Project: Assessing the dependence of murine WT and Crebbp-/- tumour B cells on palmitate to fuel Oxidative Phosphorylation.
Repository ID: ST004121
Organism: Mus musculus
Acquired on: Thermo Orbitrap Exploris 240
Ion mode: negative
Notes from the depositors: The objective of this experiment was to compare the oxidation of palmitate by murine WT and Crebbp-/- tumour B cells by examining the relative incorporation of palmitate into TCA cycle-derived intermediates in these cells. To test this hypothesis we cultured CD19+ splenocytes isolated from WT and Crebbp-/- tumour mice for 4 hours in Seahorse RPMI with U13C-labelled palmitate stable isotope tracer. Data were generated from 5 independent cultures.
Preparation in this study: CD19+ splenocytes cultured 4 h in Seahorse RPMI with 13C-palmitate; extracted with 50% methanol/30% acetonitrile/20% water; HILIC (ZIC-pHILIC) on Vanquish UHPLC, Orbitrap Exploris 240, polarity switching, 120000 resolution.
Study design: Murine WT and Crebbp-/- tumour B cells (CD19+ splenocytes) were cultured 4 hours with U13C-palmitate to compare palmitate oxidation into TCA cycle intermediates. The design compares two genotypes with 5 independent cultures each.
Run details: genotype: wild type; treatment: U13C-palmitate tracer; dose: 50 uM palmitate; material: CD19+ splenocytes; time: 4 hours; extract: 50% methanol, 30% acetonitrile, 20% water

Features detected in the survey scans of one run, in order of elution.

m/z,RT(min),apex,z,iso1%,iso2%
187.097,1.57,2.0e5,-,-,-
170.082,1.57,2.0e5,-,-,-
269.103,1.57,1.9e5,-,-,-
157.087,1.57,1.8e5,-,-,-
241.072,1.57,1.7e5,-,-,-
504.191,1.57,1.7e5,-,-,-
143.071,1.57,1.4e5,-,-,-
225.077,1.57,1.2e5,-,-,-
74.025,1.57,1.2e5,-,-,-
227.129,1.57,1.1e5,-,-,-
297.134,1.57,1.0e5,-,-,-
223.061,1.57,9.9e4,-,-,-
201.113,1.57,9.7e4,-,-,-
211.061,1.57,8.0e4,-,-,-
257.103,1.57,7.4e4,-,-,-
241.108,1.57,7.0e4,-,-,-
283.119,1.57,5.7e4,-,-,-
155.071,1.57,5.0e4,-,-,-
207.114,1.57,5.0e4,-,-,-
311.114,1.58,3.2e5,-,-,-
513.359,1.58,3.0e5,1,19,-
171.066,1.58,2.9e5,-,-,-
101.061,1.58,2.4e5,-,-,-
157.051,1.58,2.4e5,-,-,-
217.108,1.58,2.2e5,-,-,-
199.098,1.58,2.1e5,-,-,-
156.067,1.58,1.8e5,-,-,-
213.077,1.58,1.6e5,-,-,-
224.093,1.58,1.5e5,-,-,-
312.145,1.58,1.4e5,-,-,-
181.062,1.58,1.4e5,-,-,-
188.093,1.58,1.3e5,-,-,-
185.046,1.58,1.3e5,-,-,-
313.129,1.58,1.3e5,-,-,-
197.082,1.58,1.2e5,-,-,-
366.166,1.58,1.2e5,-,-,-
329.124,1.58,1.1e5,-,-,-
242.103,1.58,1.1e5,-,-,-
199.061,1.58,1.1e5,-,-,-
173.082,1.58,1.1e5,-,-,-
